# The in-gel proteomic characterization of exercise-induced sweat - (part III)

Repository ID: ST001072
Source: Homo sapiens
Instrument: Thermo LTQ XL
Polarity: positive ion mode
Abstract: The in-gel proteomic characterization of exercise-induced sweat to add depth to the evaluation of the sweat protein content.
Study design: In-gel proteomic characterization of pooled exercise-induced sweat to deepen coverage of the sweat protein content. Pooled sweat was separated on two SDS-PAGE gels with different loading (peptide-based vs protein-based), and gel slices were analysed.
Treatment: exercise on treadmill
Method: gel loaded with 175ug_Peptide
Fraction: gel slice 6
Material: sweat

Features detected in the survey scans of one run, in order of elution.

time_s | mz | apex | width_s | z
2980 | 953.590 | 7.1e3 | 56 | -
2989 | 1583.427 | 2.5e4 | 65 | -
2989 | 1580.420 | 2.4e4 | 74 | -
2989 | 1581.982 | 2.3e4 | 92 | -
2989 | 1581.870 | 1.7e4 | 102 | -
2989 | 1583.648 | 1.7e4 | 130 | 1
2989 | 1641.533 | 1.6e4 | 74 | -
2989 | 1590.206 | 1.5e4 | 83 | 1
2989 | 1591.431 | 1.5e4 | 148 | -
2989 | 1640.157 | 1.0e4 | 47 | -
2989 | 1777.351 | 9.8e3 | 65 | -
2989 | 685.230 | 8.8e3 | 111 | -
2989 | 909.498 | 8.7e3 | 47 | -
2989 | 771.473 | 8.4e3 | 167 | -
2998 | 1588.428 | 2.3e4 | 158 | -
2998 | 1585.426 | 2.1e4 | 111 | -
2998 | 1578.982 | 1.9e4 | 157 | -
2998 | 1587.983 | 1.8e4 | 250 | 1
2998 | 1585.538 | 1.7e4 | 102 | 1
2998 | 1582.424 | 1.4e4 | 195 | -
2998 | 1584.199 | 1.1e4 | 74 | 1
2998 | 1585.981 | 9.5e3 | 56 | -
3008 | 442.266 | 4.5e4 | 65 | -
3008 | 513.303 | 3.0e4 | 65 | -
3008 | 1587.316 | 2.4e4 | 176 | 1
3008 | 1782.977 | 1.5e4 | 47 | -
3008 | 1785.228 | 1.5e4 | 83 | -
3008 | 1580.201 | 1.4e4 | 149 | -
3008 | 1577.095 | 1.2e4 | 102 | -
3008 | 470.188 | 9.7e3 | 83 | -
3008 | 400.219 | 8.0e3 | 333 | -
3008 | 1582.534 | 7.6e3 | 38 | -
3008 | 819.289 | 7.4e3 | 38 | -
3017 | 1584.870 | 3.0e4 | 112 | 1
3017 | 1586.761 | 2.6e4 | 65 | -
3017 | 1701.406 | 1.9e4 | 74 | -
3017 | 1590.429 | 1.6e4 | 194 | -
3017 | 1243.398 | 1.3e4 | 56 | -
3017 | 874.481 | 1.3e4 | 74 | -
3017 | 1581.644 | 1.1e4 | 93 | -
3017 | 367.143 | 1.1e4 | 342 | -
3017 | 1593.650 | 1.0e4 | 111 | -
3027 | 1578.870 | 2.7e4 | 83 | -
3027 | 1590.542 | 1.8e4 | 83 | 1
3027 | 1573.643 | 1.6e4 | 65 | -
3027 | 1577.201 | 1.5e4 | 121 | -
3027 | 1589.095 | 1.4e4 | 83 | -
3027 | 1576.979 | 1.4e4 | 167 | -
3027 | 1578.645 | 1.2e4 | 148 | -
3027 | 1697.705 | 1.2e4 | 93 | -
3027 | 698.262 | 6.3e3 | 65 | -
3036 | 1589.874 | 2.7e4 | 120 | -
3036 | 1592.093 | 1.9e4 | 93 | -
3036 | 1580.094 | 1.9e4 | 84 | -
3036 | 1583.873 | 1.7e4 | 121 | -
3036 | 1783.101 | 1.6e4 | 157 | -
3036 | 1585.761 | 1.6e4 | 129 | -
3036 | 1580.537 | 1.5e4 | 148 | -
3036 | 1583.979 | 1.2e4 | 102 | -
3036 | 1258.561 | 1.1e4 | 139 | -
3036 | 1643.781 | 1.0e4 | 46 | -
3036 | 944.494 | 9.2e3 | 112 | -
3036 | 1788.482 | 8.4e3 | 120 | -
3036 | 671.339 | 5.8e3 | 55 | -
3045 | 1581.204 | 1.9e4 | 55 | -
3045 | 1591.651 | 1.9e4 | 65 | -
3045 | 1697.405 | 1.3e4 | 185 | -
3045 | 1781.229 | 1.1e4 | 46 | -
3045 | 1594.541 | 1.0e4 | 83 | -
3045 | 940.498 | 8.0e3 | 65 | -
3045 | 1781.851 | 8.0e3 | 83 | -
3045 | 1648.883 | 6.4e3 | 56 | -
3054 | 1583.315 | 2.6e4 | 158 | -
3054 | 1777.855 | 1.4e4 | 176 | 1
3054 | 1699.805 | 1.2e4 | 93 | -
3054 | 1589.428 | 9.9e3 | 65 | 3
3054 | 1784.852 | 9.9e3 | 101 | -
3054 | 412.256 | 8.7e3 | 222 | -
3063 | 1693.006 | 1.7e4 | 158 | -
3063 | 1592.873 | 1.4e4 | 55 | -
3063 | 1587.207 | 1.3e4 | 65 | -
3063 | 1693.209 | 1.2e4 | 74 | 1
3073 | 1593.201 | 1.2e4 | 37 | -
3073 | 1696.805 | 9.4e3 | 148 | -
3082 | 1578.092 | 1.2e4 | 74 | -
3091 | 1584.760 | 2.1e4 | 176 | -
3091 | 1692.809 | 1.1e4 | 47 | 1
3091 | 1782.851 | 9.7e3 | 130 | -
3091 | 1258.812 | 8.9e3 | 74 | -
3091 | 466.204 | 7.6e3 | 213 | -
3091 | 642.346 | 7.3e3 | 56 | -
3091 | 528.192 | 6.2e3 | 65 | -
3101 | 1575.204 | 1.9e4 | 120 | -
3101 | 1699.308 | 1.8e4 | 101 | 1
3101 | 1698.007 | 1.8e4 | 93 | -
3101 | 1696.306 | 1.7e4 | 176 | -
3101 | 1584.537 | 1.3e4 | 111 | -
3101 | 1590.210 | 1.1e4 | 74 | -
3101 | 1586.317 | 1.1e4 | 148 | -
3101 | 1639.033 | 7.6e3 | 56 | -
